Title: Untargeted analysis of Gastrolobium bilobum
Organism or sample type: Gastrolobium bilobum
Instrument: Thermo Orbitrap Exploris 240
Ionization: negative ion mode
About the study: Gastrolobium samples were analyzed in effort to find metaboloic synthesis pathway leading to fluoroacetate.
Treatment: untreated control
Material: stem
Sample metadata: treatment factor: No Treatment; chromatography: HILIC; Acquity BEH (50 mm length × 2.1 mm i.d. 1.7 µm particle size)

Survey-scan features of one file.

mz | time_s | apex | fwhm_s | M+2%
336.9990 | 14 | 5.9e5 | 1 | -
167.0020 | 14 | 3.3e5 | 1 | -
342.1013 | 14 | 2.3e5 | 1 | -
310.1637 | 14 | 1.4e5 | 1 | -
205.0507 | 14 | 1.1e5 | 1 | -
240.1605 | 14 | 9.9e4 | 1 | -
303.1599 | 14 | 8.8e4 | 1 | -
276.1604 | 14 | 7.9e4 | 1 | -
99.0088 | 14 | 6.1e4 | 1 | -
85.0295 | 14 | 5.2e4 | 1 | -
162.9029 | 14 | 4.2e5 | 1 | -
164.8999 | 14 | 2.6e5 | 1 | -
306.1921 | 14 | 1.9e5 | 1 | -
374.1797 | 14 | 1.7e5 | 1 | -
253.1081 | 14 | 1.4e5 | 1 | -
353.2155 | 14 | 1.4e5 | 1 | -
194.9058 | 14 | 1.4e5 | 2 | -
169.8340 | 14 | 1.4e5 | 2 | -
134.8946 | 14 | 1.3e5 | 4 | -
235.0976 | 14 | 1.3e5 | 1 | -
167.8367 | 14 | 1.2e5 | 2 | -
327.0359 | 14 | 1.2e5 | 1 | -
243.8992 | 14 | 5.1e4 | 2 | -
458.3593 | 14 | 4.6e4 | 1 | -
317.0090 | 15 | 3.2e5 | 1 | -
359.0380 | 15 | 1.3e5 | 1 | -
188.9960 | 15 | 9.0e4 | 1 | -
385.2596 | 15 | 7.6e4 | 1 | -
126.9050 | 15 | 4.0e5 | 1 | -
327.1451 | 15 | 3.3e5 | 1 | -
434.3125 | 15 | 2.9e5 | 1 | -
339.9529 | 15 | 2.6e5 | 1 | -
479.2108 | 15 | 2.1e5 | 1 | -
315.8581 | 15 | 2.0e5 | 1 | -
151.0037 | 15 | 1.9e5 | 1 | -
313.8610 | 15 | 1.9e5 | 1 | -
285.1709 | 15 | 1.3e5 | 1 | -
423.1657 | 15 | 9.1e4 | 1 | -
371.2436 | 15 | 7.6e4 | 1 | -
316.7392 | 15 | 7.3e4 | 1 | -
